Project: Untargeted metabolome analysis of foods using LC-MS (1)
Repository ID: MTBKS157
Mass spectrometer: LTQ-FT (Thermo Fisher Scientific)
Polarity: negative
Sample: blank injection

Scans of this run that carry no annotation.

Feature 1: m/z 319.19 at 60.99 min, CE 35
strong (>30%): 257.20 301.21
medium (5-30%): 241.23 275.20 283.35
weak (<5%): 109.13 250.99 273.10 301.97 319.15

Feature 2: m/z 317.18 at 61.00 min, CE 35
strong (>30%): 299.18
medium (5-30%): 281.28
weak (<5%): 255.18 299.80

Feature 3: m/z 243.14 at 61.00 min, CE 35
strong (>30%): 183.19 199.12 225.07 227.12
medium (5-30%): 92.98 174.70 197.33 201.86 207.14 226.01

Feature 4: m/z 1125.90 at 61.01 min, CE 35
strong (>30%): 1047.08 1108.11

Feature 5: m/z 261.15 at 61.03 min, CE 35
strong (>30%): 243.13
weak (<5%): 217.06 245.26

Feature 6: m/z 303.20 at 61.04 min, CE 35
strong (>30%): 285.31
weak (<5%): 241.17 257.13 259.23 287.28

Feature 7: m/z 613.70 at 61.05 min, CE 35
strong (>30%): 536.01 550.37 567.47 572.05 595.64 603.84
medium (5-30%): 549.09 569.62 591.06 594.78

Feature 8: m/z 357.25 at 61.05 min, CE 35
strong (>30%): 339.24
medium (5-30%): 271.23 297.17 311.12 313.07 313.68 321.17 321.96 341.37 343.97

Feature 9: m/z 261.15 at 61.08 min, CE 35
strong (>30%): 243.13
weak (<5%): 245.24

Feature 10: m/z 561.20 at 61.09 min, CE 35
strong (>30%): 448.79 514.61
medium (5-30%): 433.46 492.92 515.98 516.76 524.99 542.38 543.16 552.01

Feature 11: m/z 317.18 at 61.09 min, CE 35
strong (>30%): 299.24
medium (5-30%): 281.31
weak (<5%): 255.34 272.93 283.22

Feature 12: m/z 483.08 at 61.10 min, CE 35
strong (>30%): 437.22 465.12
medium (5-30%): 177.16 199.14 309.45 399.44 438.97 446.22 447.47 483.00

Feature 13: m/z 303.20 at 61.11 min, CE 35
strong (>30%): 285.25
weak (<5%): 287.42

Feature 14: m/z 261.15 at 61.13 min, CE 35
strong (>30%): 243.16
weak (<5%): 245.23

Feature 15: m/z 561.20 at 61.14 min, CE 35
strong (>30%): 245.09 337.25 416.95 476.96 493.18 515.16 532.83 543.00
medium (5-30%): 201.22 519.52

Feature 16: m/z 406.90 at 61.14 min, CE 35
strong (>30%): 310.91 389.10
medium (5-30%): 292.93 360.29 362.82 388.43
weak (<5%): 274.94 370.03 371.44 374.99

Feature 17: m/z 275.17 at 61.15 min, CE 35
strong (>30%): 257.16
weak (<5%): 231.12 259.10

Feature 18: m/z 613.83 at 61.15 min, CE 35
strong (>30%): 565.88 567.33 595.42
medium (5-30%): 335.21 359.25 425.40 539.50 550.70 584.49 596.43

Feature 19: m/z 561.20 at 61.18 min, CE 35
strong (>30%): 464.09 500.32 509.36 515.53 527.32 532.94 536.77 543.48
medium (5-30%): 404.80 456.33

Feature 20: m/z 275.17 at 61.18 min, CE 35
strong (>30%): 257.15
weak (<5%): 230.75

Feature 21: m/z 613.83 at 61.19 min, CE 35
strong (>30%): 341.06 435.19 556.07 567.17 568.24 570.23 575.90 586.60 595.30 596.26

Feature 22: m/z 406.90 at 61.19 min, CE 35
strong (>30%): 310.95 389.08
medium (5-30%): 292.92 360.30 361.06 371.14
weak (<5%): 313.44 339.15 362.07 370.10

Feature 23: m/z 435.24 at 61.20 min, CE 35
strong (>30%): 363.19 389.26 400.00 416.53 417.18
medium (5-30%): 261.07 302.37 320.98 339.04 371.12

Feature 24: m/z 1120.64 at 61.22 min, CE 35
strong (>30%): 1040.57
medium (5-30%): 612.11 1102.61 1104.00

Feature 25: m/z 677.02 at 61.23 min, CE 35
strong (>30%): 290.93 383.47 562.80 581.37 589.60 630.99 632.97 639.27 644.95 659.13

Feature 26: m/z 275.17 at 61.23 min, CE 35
strong (>30%): 257.24
weak (<5%): 259.21

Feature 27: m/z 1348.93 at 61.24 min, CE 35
strong (>30%): 1326.91

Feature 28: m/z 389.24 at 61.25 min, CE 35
strong (>30%): 343.16 371.25
medium (5-30%): 289.09 292.93 307.36 345.31 346.22 353.18 354.34 370.64

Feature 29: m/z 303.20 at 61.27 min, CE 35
strong (>30%): 285.28
weak (<5%): 257.00 259.19 267.07 287.18

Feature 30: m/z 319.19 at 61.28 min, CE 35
strong (>30%): 301.21
medium (5-30%): 241.21 257.20 283.29 303.25
weak (<5%): 272.91 275.09

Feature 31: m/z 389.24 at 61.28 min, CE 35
strong (>30%): 352.98 371.29
medium (5-30%): 199.10 261.27 292.97 303.30 325.29 331.10 343.22 372.10

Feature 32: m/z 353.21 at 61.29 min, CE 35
strong (>30%): 335.15
medium (5-30%): 259.20 306.95 309.28 336.17 337.24
weak (<5%): 315.29 316.62 317.38 345.86

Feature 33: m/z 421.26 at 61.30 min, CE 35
strong (>30%): 316.40 339.31 357.13 363.06 375.13 377.32 386.21 403.13 403.98 412.12

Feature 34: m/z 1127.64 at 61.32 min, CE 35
strong (>30%): 807.55 870.77 1083.89
medium (5-30%): 1052.43 1104.80 1109.98

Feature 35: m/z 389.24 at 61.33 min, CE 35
strong (>30%): 353.36 371.16
medium (5-30%): 271.15 287.21 293.00 294.27 301.04 343.29 366.02 372.13

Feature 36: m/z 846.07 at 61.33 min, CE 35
strong (>30%): 783.52 799.85 801.57 809.77 837.85
medium (5-30%): 300.39 738.11 763.56 768.91 800.46

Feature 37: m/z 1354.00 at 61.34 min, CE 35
strong (>30%): 383.66 957.25

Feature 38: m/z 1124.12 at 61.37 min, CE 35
strong (>30%): 1077.28 1105.36 1107.48 1111.24 1115.60
medium (5-30%): 1042.25

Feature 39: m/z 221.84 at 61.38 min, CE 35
strong (>30%): 203.86
medium (5-30%): 95.12 125.06 153.16 204.80 221.94
weak (<5%): 151.05 177.07 188.98 192.10

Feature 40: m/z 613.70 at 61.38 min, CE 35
strong (>30%): 403.64 428.48 517.80 528.03 561.36 567.25 568.15 569.26 595.31 597.70

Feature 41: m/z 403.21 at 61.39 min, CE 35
strong (>30%): 339.29 357.22 385.14
medium (5-30%): 289.15 307.11 331.12 343.64 359.19 367.22 375.68

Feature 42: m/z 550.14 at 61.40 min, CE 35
strong (>30%): 219.94 453.73 454.38 504.89 514.10 532.06
medium (5-30%): 245.00 385.22 406.92 504.17

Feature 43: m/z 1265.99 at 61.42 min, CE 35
strong (>30%): 906.34 1105.83 1247.38
medium (5-30%): 755.09 855.44 1006.24 1150.12

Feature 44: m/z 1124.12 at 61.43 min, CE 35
strong (>30%): 799.98 1015.79 1110.32

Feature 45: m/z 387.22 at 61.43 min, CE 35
strong (>30%): 341.13 351.34 352.20 369.16
medium (5-30%): 283.09 291.03 323.51 324.31 350.15 370.17

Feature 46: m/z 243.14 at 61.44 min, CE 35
strong (>30%): 183.17 199.17 225.18 227.15
medium (5-30%): 99.13 174.96 181.18 197.10 225.96 228.06

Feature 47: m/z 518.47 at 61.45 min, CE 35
strong (>30%): 459.06 472.24 473.42 482.26 495.98 500.51 509.82
medium (5-30%): 388.62 411.98 457.77

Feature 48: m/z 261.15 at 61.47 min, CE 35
strong (>30%): 243.13
weak (<5%): 245.08

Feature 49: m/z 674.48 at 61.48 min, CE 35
strong (>30%): 543.41 560.26 628.15 639.17 655.70 656.95
medium (5-30%): 499.23 538.09 591.49 631.28

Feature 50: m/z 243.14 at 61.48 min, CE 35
strong (>30%): 183.11 199.20 225.07 227.20
medium (5-30%): 74.92 165.07 169.28 174.99 196.99 225.86

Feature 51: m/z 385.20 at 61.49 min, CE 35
strong (>30%): 367.26
medium (5-30%): 209.45 339.15 339.82 341.05 342.01 349.18 350.23
weak (<5%): 366.08 368.18

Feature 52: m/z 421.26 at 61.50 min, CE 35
strong (>30%): 339.50 357.48 374.78 375.46 377.23 384.71 386.28 403.22
medium (5-30%): 285.02 376.58

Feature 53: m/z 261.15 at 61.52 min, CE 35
strong (>30%): 243.22

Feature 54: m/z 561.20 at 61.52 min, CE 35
strong (>30%): 514.47 515.19 543.12 551.93
medium (5-30%): 335.02 392.13 413.38 465.31 538.02 542.36

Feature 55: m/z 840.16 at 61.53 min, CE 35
strong (>30%): 600.01 667.41 721.13 767.29 781.06 785.47 791.85 822.08 825.27 831.71

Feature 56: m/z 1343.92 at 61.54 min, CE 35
strong (>30%): 1321.84

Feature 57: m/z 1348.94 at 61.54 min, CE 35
strong (>30%): 1123.12 1287.22

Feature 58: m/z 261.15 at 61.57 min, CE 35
strong (>30%): 243.13
weak (<5%): 245.15

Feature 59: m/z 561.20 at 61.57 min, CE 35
strong (>30%): 514.92 538.30 543.52
medium (5-30%): 472.58 497.28 504.42 517.17 525.18 533.16 542.71

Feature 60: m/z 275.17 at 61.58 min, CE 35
strong (>30%): 257.23

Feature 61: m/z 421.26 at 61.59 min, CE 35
strong (>30%): 325.30 357.33 375.15 376.77 385.23 386.20 402.87 403.48 407.11
medium (5-30%): 341.33

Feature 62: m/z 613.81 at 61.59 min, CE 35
strong (>30%): 510.10 549.89 566.87 568.05 595.17
medium (5-30%): 317.29 477.05 518.34 602.54 605.67

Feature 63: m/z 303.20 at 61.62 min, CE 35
strong (>30%): 285.23
weak (<5%): 146.98 257.18

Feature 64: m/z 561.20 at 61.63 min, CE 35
strong (>30%): 341.34 431.06 465.56 514.97 518.93 524.98 528.62 531.56 543.07 543.83

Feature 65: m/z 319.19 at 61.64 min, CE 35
strong (>30%): 301.29
medium (5-30%): 257.24 283.24
weak (<5%): 223.28 241.20 259.11 285.39

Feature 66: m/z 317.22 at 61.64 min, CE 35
strong (>30%): 299.22
medium (5-30%): 281.16
weak (<5%): 221.13 255.27 273.11 283.21

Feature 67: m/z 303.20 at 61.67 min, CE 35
strong (>30%): 285.23
weak (<5%): 259.09

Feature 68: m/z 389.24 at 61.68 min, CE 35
strong (>30%): 371.19
medium (5-30%): 292.85 303.34 335.51 342.92 345.25 351.14 352.02 353.29 372.35

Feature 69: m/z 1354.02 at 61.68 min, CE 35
strong (>30%): 1276.95

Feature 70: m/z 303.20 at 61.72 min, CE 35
strong (>30%): 285.25
medium (5-30%): 258.96
weak (<5%): 241.09

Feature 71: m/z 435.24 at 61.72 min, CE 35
strong (>30%): 389.00 417.10
medium (5-30%): 345.17 347.98 349.84 366.94 391.13 398.06 400.47 425.98

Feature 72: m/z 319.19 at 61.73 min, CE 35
strong (>30%): 301.16
medium (5-30%): 241.25 257.29 283.32
weak (<5%): 207.30 259.31 273.06 274.99

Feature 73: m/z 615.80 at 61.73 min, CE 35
strong (>30%): 541.59 543.52 548.55 565.47 569.12 570.18 580.05 584.13 597.45 598.51

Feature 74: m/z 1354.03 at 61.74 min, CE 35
strong (>30%): 1335.30

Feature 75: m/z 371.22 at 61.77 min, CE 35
strong (>30%): 353.27
medium (5-30%): 277.30 283.14 327.05 335.20
weak (<5%): 295.00 299.25 303.20 337.48 355.52

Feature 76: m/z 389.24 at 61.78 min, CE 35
strong (>30%): 190.74 287.32 293.13 343.23 345.12 353.28 370.53 371.17 371.78 379.16

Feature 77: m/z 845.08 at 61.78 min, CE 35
strong (>30%): 632.23 729.47 781.13 782.84 826.80 835.04 836.83
medium (5-30%): 578.61 788.90 790.31

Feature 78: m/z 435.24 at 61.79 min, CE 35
strong (>30%): 304.97 349.17 355.32 389.12 417.05
medium (5-30%): 239.03 371.11 405.48 407.89 410.13

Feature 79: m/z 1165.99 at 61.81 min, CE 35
strong (>30%): 1006.04
medium (5-30%): 726.88 743.91 795.69 820.55 865.35 1143.55
weak (<5%): 906.26 1121.27 1166.17

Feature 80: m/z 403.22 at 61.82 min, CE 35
strong (>30%): 323.29 343.36 357.19 358.89 364.92 367.16 385.55
medium (5-30%): 301.29 329.23 359.86

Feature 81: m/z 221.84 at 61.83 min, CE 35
strong (>30%): 203.92
medium (5-30%): 129.12 163.31 176.97 179.33 185.00 202.95 205.08 205.98 221.95

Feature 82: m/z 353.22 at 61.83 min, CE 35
strong (>30%): 335.24
medium (5-30%): 259.30 307.04 317.30 319.15 337.28
weak (<5%): 243.14 309.36 315.29 316.21

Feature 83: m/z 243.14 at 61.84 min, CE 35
strong (>30%): 183.15 199.22 225.10 227.10
medium (5-30%): 92.89 175.05 207.31 214.97 225.98
weak (<5%): 156.77

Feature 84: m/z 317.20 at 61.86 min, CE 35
strong (>30%): 299.26
medium (5-30%): 281.24
weak (<5%): 270.87 273.11 283.22

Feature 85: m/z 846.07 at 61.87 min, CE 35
strong (>30%): 364.05 604.05 756.68 782.41 827.87 828.76 831.03 831.76
medium (5-30%): 661.75 815.14

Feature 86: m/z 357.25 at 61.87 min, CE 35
strong (>30%): 339.24
medium (5-30%): 271.31 310.97 313.22 341.35
weak (<5%): 185.07 263.09 269.05 314.22 323.22

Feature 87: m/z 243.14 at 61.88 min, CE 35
strong (>30%): 183.13 199.21 225.13 227.20
medium (5-30%): 74.85 92.88 174.88 197.12 207.10 225.78

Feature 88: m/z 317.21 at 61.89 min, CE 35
strong (>30%): 299.21
medium (5-30%): 271.08 281.21
weak (<5%): 257.38 273.74 301.34

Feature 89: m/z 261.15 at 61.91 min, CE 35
strong (>30%): 243.14

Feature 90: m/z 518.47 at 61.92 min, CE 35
strong (>30%): 472.02 482.15 500.05
medium (5-30%): 422.47 449.89 455.70 464.13 480.42 483.30 509.67

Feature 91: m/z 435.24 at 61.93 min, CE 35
strong (>30%): 367.07 389.28 399.96 417.11
medium (5-30%): 319.21 350.07 373.05 391.00 396.99 398.89

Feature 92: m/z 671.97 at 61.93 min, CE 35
strong (>30%): 309.25 603.34 609.28 625.84 644.92 654.69
medium (5-30%): 318.96 575.12 636.21 649.63

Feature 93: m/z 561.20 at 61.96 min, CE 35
strong (>30%): 260.87 329.19 514.61 518.07 524.61 542.77 544.23 552.01
medium (5-30%): 446.73 515.27

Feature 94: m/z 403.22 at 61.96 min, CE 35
strong (>30%): 356.99 385.21
medium (5-30%): 275.27 298.96 307.24 339.40 359.25 365.18 367.15 375.35

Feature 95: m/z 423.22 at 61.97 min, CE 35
strong (>30%): 277.24 377.04 405.19
medium (5-30%): 325.36 345.43 353.49 361.84 365.07 379.00 387.39

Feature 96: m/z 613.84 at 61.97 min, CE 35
strong (>30%): 364.14 553.36 567.16 568.42 584.27 590.57 595.38 596.04
medium (5-30%): 335.12 340.87

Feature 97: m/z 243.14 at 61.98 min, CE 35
strong (>30%): 199.23 225.18 227.11
medium (5-30%): 92.77 174.88 183.19 197.06 207.14 215.15 225.96

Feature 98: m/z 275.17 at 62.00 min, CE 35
strong (>30%): 257.22
weak (<5%): 259.25

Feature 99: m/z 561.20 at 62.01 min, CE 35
strong (>30%): 515.16 524.85 543.36
medium (5-30%): 297.32 386.19 464.43 487.17 488.16 498.01 544.41

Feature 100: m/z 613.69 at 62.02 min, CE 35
strong (>30%): 456.44 521.51 528.02 529.09 556.32 590.47 595.01 596.00
medium (5-30%): 511.15 567.11

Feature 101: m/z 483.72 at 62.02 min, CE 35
strong (>30%): 437.09 448.29
medium (5-30%): 310.80 387.89 415.07 420.21 439.20 447.19 465.01 466.15

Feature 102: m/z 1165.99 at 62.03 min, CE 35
strong (>30%): 1006.00
medium (5-30%): 1120.15 1134.03 1141.71 1147.24 1150.28
weak (<5%): 906.19 1005.19 1024.79 1085.92

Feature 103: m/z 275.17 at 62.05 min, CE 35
strong (>30%): 257.17
weak (<5%): 259.09

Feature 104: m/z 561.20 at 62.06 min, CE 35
strong (>30%): 405.13 515.18 539.15
medium (5-30%): 385.30 411.26 433.39 464.01 523.19 542.97 543.83

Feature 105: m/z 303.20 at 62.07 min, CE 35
strong (>30%): 285.23
weak (<5%): 241.16 257.11 259.21

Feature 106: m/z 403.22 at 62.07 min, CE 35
strong (>30%): 357.18 385.27
medium (5-30%): 261.28 275.21 306.97 339.34 343.33 353.19 358.98 366.94

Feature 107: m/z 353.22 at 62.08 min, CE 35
strong (>30%): 335.20
medium (5-30%): 242.96 259.28 307.21 317.06 337.15
weak (<5%): 257.14 309.17 315.12 332.94

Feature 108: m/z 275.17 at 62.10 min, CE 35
strong (>30%): 257.17
weak (<5%): 259.28

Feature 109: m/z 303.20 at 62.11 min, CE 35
strong (>30%): 285.30
weak (<5%): 259.25 267.23

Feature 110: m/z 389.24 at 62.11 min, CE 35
strong (>30%): 353.11 371.24
medium (5-30%): 259.32 271.42 275.21 293.13 343.19 351.16 352.18 372.21

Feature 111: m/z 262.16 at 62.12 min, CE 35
strong (>30%): 244.09

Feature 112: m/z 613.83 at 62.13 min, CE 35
strong (>30%): 414.05 567.93 569.10 570.51 590.94 596.16 605.17
medium (5-30%): 493.15 560.42 577.86

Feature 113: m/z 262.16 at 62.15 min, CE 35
strong (>30%): 244.11

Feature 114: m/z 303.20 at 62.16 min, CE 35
strong (>30%): 285.26

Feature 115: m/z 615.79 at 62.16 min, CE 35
strong (>30%): 569.65 570.47 597.12 598.27
medium (5-30%): 411.16 485.70 499.61 519.48 546.96 548.60

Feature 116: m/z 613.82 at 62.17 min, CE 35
strong (>30%): 566.08 567.48 568.49 570.16 577.08 591.08 595.07 596.14 597.15 605.35

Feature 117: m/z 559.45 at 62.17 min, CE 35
strong (>30%): 495.81 497.69 499.54 512.76 513.77 515.25 516.31 541.34
medium (5-30%): 480.52 490.73

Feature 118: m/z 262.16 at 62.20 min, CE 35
strong (>30%): 244.14
